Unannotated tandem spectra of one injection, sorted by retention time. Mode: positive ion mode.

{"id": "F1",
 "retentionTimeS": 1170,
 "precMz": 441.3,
 "MZ": [441.3, 439.4, 439.3, 439.3, 438.3, 438.2, 419.3, 409.4, 397.2, 311.9, 260.9, 173.1, 159.0, 87.1],
 "I": [1000, 24, 26, 40, 26, 23, 27, 24, 23, 22, 23, 24, 34, 23]}

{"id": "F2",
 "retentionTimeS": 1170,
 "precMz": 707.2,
 "MZ": [707.5, 707.2, 705.6, 705.5, 686.6, 672.4, 499.9, 430.9, 427.1, 414.1, 362.9, 323.4, 227.0, 159.0],
 "I": [82, 1000, 93, 155, 65, 69, 60, 64, 77, 52, 75, 57, 156, 69]}

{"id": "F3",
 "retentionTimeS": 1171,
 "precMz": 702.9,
 "MZ": [655.6, 430.9, 417.3, 371.1, 364.3, 363.2, 362.9, 339.3, 294.9, 230.2, 226.9, 190.4, 186.7, 159.0],
 "I": [194, 949, 179, 211, 313, 638, 490, 245, 214, 168, 1000, 162, 165, 254]}

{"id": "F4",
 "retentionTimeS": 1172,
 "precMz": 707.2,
 "MZ": [707.5, 707.4, 707.2, 707.1, 705.6, 705.5, 705.1, 704.6, 687.6, 642.5, 430.9, 301.2, 251.1, 226.9],
 "I": [74, 77, 1000, 59, 87, 151, 54, 62, 66, 57, 64, 65, 60, 135]}

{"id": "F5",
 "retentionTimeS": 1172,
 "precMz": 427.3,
 "MZ": [427.3, 427.3, 385.2, 375.1, 373.4, 362.9, 322.9, 311.3, 299.3, 282.2, 227.0, 173.1, 128.5, 103.6],
 "I": [1000, 280, 182, 109, 102, 111, 135, 118, 102, 118, 427, 118, 100, 151]}

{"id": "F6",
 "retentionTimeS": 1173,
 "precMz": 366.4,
 "MZ": [366.4, 366.1, 364.2, 350.3, 349.3, 331.3, 301.2, 265.5, 265.2, 252.1, 201.6, 170.2, 136.9, 102.1],
 "I": [1000, 73, 199, 127, 244, 113, 74, 78, 100, 75, 75, 113, 74, 71]}

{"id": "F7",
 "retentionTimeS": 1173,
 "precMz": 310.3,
 "MZ": [310.3, 308.2, 295.7, 293.3, 276.3, 275.3, 254.2, 243.7, 203.5, 168.1, 153.2, 130.6, 111.1, 100.1],
 "I": [1000, 178, 78, 184, 136, 280, 129, 93, 82, 78, 96, 76, 82, 86]}

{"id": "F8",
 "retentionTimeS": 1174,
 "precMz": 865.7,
 "MZ": [865.7, 865.6, 863.8, 775.7, 689.6, 613.5, 498.9, 484.9, 459.4, 430.9, 320.9, 226.9, 197.0, 179.0],
 "I": [1000, 520, 247, 133, 129, 154, 146, 108, 116, 119, 114, 354, 110, 112]}

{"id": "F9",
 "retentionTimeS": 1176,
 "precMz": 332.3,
 "MZ": [332.3, 332.2, 330.2, 316.8, 310.7, 285.1, 266.0, 262.1, 232.7, 130.0, 125.5, 120.7, 97.1, 71.2],
 "I": [1000, 93, 58, 57, 63, 58, 79, 63, 68, 64, 55, 61, 58, 54]}

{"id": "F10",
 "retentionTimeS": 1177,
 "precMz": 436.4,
 "MZ": [436.4, 433.3, 413.4, 371.2, 358.4, 357.4, 339.3, 334.0, 331.0, 318.0, 281.2, 165.3, 155.1, 113.6],
 "I": [368, 298, 368, 351, 316, 831, 1000, 281, 374, 281, 298, 287, 363, 363]}

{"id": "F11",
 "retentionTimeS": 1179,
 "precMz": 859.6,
 "MZ": [859.7, 859.6, 847.7, 608.4, 583.9, 491.9, 451.3, 443.3, 442.3, 441.3, 315.2, 266.0, 217.1, 159.0],
 "I": [91, 86, 78, 71, 181, 76, 118, 229, 318, 1000, 81, 104, 78, 105]}

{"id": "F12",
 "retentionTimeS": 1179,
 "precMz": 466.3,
 "MZ": [466.3, 466.0, 464.1, 463.3, 453.4, 431.7, 400.7, 400.3, 377.2, 347.2, 329.2, 327.9, 170.0, 159.0],
 "I": [1000, 65, 60, 113, 61, 66, 61, 69, 68, 60, 108, 60, 69, 94]}

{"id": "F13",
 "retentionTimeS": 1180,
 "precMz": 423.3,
 "MZ": [423.4, 423.3, 423.2, 423.2, 421.3, 421.2, 385.0, 381.0, 357.1, 232.2, 196.7, 193.1, 181.4, 170.7],
 "I": [91, 1000, 74, 89, 74, 205, 83, 88, 103, 71, 72, 93, 74, 119]}

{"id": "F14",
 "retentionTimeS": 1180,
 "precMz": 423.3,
 "MZ": [423.3, 423.3, 421.2, 418.1, 403.3, 344.8, 309.1, 227.0, 192.0, 176.0, 147.1, 141.0, 138.4, 95.1],
 "I": [1000, 102, 106, 80, 76, 88, 107, 85, 101, 85, 87, 87, 88, 80]}

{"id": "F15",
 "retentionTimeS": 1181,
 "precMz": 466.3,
 "MZ": [466.3, 463.3, 388.3, 365.8, 356.3, 329.2, 301.0, 240.2, 240.1, 239.6, 236.2, 226.9, 159.0, 96.1],
 "I": [1000, 115, 60, 70, 65, 93, 72, 71, 70, 70, 70, 108, 96, 60]}

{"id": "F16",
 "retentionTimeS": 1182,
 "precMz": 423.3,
 "MZ": [423.3, 423.3, 421.4, 421.2, 415.9, 385.2, 384.0, 378.3, 357.2, 341.3, 245.0, 178.1, 135.1, 63.5],
 "I": [1000, 69, 69, 88, 118, 141, 74, 106, 103, 69, 69, 71, 84, 79]}

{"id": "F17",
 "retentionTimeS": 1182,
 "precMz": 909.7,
 "MZ": [909.8, 909.7, 906.9, 770.8, 702.9, 566.9, 498.9, 430.9, 381.3, 362.9, 294.9, 266.0, 227.0, 159.0],
 "I": [169, 1000, 206, 162, 206, 130, 162, 206, 114, 330, 183, 146, 886, 250]}

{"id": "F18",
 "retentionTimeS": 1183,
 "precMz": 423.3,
 "MZ": [423.3, 423.2, 421.2, 417.4, 407.4, 362.9, 357.2, 357.1, 257.2, 250.2, 226.9, 216.9, 197.0, 127.1],
 "I": [1000, 31, 83, 34, 34, 37, 42, 38, 32, 29, 38, 45, 30, 38]}

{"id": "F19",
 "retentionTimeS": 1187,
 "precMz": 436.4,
 "MZ": [436.4, 434.3, 390.3, 389.2, 372.2, 359.4, 357.4, 340.2, 297.3, 266.0, 183.9, 173.1, 165.1, 143.1],
 "I": [440, 217, 217, 227, 401, 256, 1000, 237, 251, 246, 217, 217, 237, 242]}

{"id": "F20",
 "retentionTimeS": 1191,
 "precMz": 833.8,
 "MZ": [833.8, 777.7, 702.9, 634.9, 579.5, 566.9, 430.9, 363.3, 362.9, 362.5, 334.0, 294.9, 227.0, 159.0],
 "I": [1000, 259, 135, 148, 218, 281, 359, 168, 272, 135, 181, 194, 730, 152]}

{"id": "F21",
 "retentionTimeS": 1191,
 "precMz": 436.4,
 "MZ": [436.7, 436.4, 434.3, 433.3, 358.4, 357.4, 339.3, 327.1, 301.3, 301.2, 241.1, 231.2, 162.0, 119.6],
 "I": [438, 516, 408, 369, 492, 1000, 446, 377, 639, 377, 400, 446, 385, 369]}

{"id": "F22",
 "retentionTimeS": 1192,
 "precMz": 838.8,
 "MZ": [835.8, 834.8, 771.8, 770.8, 702.9, 634.9, 566.9, 498.9, 430.9, 362.9, 294.9, 227.0, 173.1, 159.0],
 "I": [145, 141, 120, 201, 565, 169, 269, 134, 162, 257, 265, 1000, 145, 197]}

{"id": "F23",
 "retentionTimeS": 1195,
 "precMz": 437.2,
 "MZ": [437.2, 435.3, 434.3, 434.2, 421.4, 388.9, 357.4, 271.0, 263.3, 256.1, 245.6, 229.6, 171.0, 143.1],
 "I": [1000, 175, 117, 113, 156, 102, 165, 102, 149, 108, 110, 110, 100, 100]}

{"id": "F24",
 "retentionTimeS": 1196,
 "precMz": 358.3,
 "MZ": [358.3, 358.2, 356.3, 356.2, 356.1, 329.5, 310.8, 262.5, 251.1, 251.0, 213.0, 211.2, 159.0, 151.2],
 "I": [1000, 63, 55, 66, 57, 55, 52, 73, 77, 51, 86, 63, 70, 51]}

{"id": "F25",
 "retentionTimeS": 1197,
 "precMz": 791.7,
 "MZ": [791.7, 791.5, 789.7, 789.7, 573.8, 455.3, 383.3, 380.3, 362.9, 297.0, 227.0, 167.6, 159.0, 110.0],
 "I": [1000, 67, 87, 87, 56, 75, 56, 56, 66, 57, 311, 59, 94, 63]}

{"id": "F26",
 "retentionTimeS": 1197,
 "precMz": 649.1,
 "MZ": [649.1, 647.6, 647.4, 645.5, 584.5, 515.9, 497.3, 378.9, 362.9, 234.4, 227.0, 159.0, 127.2, 68.8],
 "I": [1000, 167, 167, 225, 115, 115, 126, 137, 130, 117, 390, 302, 128, 134]}

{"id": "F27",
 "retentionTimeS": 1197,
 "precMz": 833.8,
 "MZ": [833.8, 833.7, 777.7, 702.9, 634.9, 566.9, 498.9, 461.4, 430.9, 420.3, 362.9, 353.2, 227.0, 159.0],
 "I": [575, 158, 148, 160, 169, 262, 130, 356, 183, 130, 151, 146, 1000, 135]}

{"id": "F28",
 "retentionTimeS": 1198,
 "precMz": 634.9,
 "MZ": [635.2, 633.2, 631.4, 565.1, 498.9, 432.9, 430.9, 363.9, 362.9, 294.9, 227.0, 159.0, 112.9, 100.6],
 "I": [223, 571, 147, 168, 275, 141, 813, 147, 363, 151, 1000, 637, 116, 126]}

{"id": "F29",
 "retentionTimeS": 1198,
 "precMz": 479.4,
 "MZ": [479.4, 477.3, 463.4, 461.4, 442.3, 441.3, 422.4, 421.4, 321.3, 268.6, 214.9, 154.0, 125.1, 106.4],
 "I": [1000, 230, 126, 365, 125, 348, 107, 175, 446, 102, 92, 88, 110, 107]}

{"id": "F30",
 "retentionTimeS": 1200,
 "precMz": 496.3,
 "MZ": [496.3, 444.9, 430.9, 362.9, 303.8, 294.9, 227.9, 226.9, 226.4, 180.3, 164.9, 159.0, 124.7, 55.2],
 "I": [126, 67, 74, 411, 69, 167, 86, 1000, 62, 68, 82, 355, 60, 68]}

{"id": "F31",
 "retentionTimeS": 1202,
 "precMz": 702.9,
 "MZ": [685.6, 566.9, 498.9, 439.2, 431.9, 430.9, 394.3, 380.0, 362.9, 344.9, 227.0, 163.1, 159.0, 52.1],
 "I": [104, 198, 176, 81, 151, 855, 88, 85, 422, 75, 1000, 75, 199, 88]}

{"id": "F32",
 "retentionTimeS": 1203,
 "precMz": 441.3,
 "MZ": [441.3, 439.3, 438.4, 438.2, 431.4, 421.3, 371.2, 342.8, 306.9, 304.2, 137.1, 109.1, 105.1, 91.0],
 "I": [1000, 89, 125, 75, 73, 80, 191, 77, 88, 84, 75, 91, 100, 72]}

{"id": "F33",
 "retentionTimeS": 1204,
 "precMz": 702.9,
 "MZ": [568.9, 566.9, 498.9, 432.9, 431.9, 430.9, 424.2, 362.9, 294.9, 228.0, 227.0, 160.0, 159.0, 45.8],
 "I": [116, 224, 167, 95, 98, 1000, 103, 160, 135, 135, 954, 151, 443, 87]}

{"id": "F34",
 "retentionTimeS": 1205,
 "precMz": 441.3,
 "MZ": [441.3, 439.3, 438.4, 438.2, 432.4, 421.3, 372.2, 371.2, 275.4, 226.9, 188.1, 173.1, 159.0, 75.8],
 "I": [1000, 126, 85, 173, 73, 130, 121, 148, 78, 158, 103, 106, 127, 75]}

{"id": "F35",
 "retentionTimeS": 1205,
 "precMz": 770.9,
 "MZ": [702.9, 634.9, 566.9, 498.9, 430.9, 424.3, 398.2, 362.9, 354.9, 294.9, 227.0, 223.5, 159.0, 100.1],
 "I": [123, 132, 364, 464, 413, 97, 93, 230, 91, 134, 1000, 97, 304, 95]}

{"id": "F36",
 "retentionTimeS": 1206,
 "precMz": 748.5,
 "MZ": [748.5, 745.6, 498.4, 470.2, 431.4, 362.9, 262.5, 242.9, 238.9, 234.1, 227.0, 227.0, 224.1, 135.0],
 "I": [1000, 79, 77, 81, 89, 76, 74, 89, 87, 72, 79, 296, 79, 77]}

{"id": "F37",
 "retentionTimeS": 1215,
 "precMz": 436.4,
 "MZ": [436.4, 434.2, 409.2, 399.4, 396.3, 392.4, 378.0, 375.4, 358.4, 357.3, 340.3, 339.3, 301.3, 288.9],
 "I": [242, 403, 215, 221, 211, 215, 211, 205, 789, 1000, 208, 497, 312, 225]}

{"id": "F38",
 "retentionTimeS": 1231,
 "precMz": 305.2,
 "MZ": [305.2, 280.9, 262.9, 262.9, 253.9, 252.9, 226.9, 210.4, 205.5, 200.9, 190.9, 188.9, 172.1, 109.6],
 "I": [1000, 216, 77, 126, 68, 66, 61, 74, 60, 85, 80, 62, 59, 76]}

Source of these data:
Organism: Peltigera hymenina (lichen)
MS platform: maXis
Sample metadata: method: UHPLC C18, Maxis Q-TOF, positive ESI; extract: 50:50 acetonitrile/water; material: lichen surface scrape
Data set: Peltigera sp Lichen Average Surface Scrape
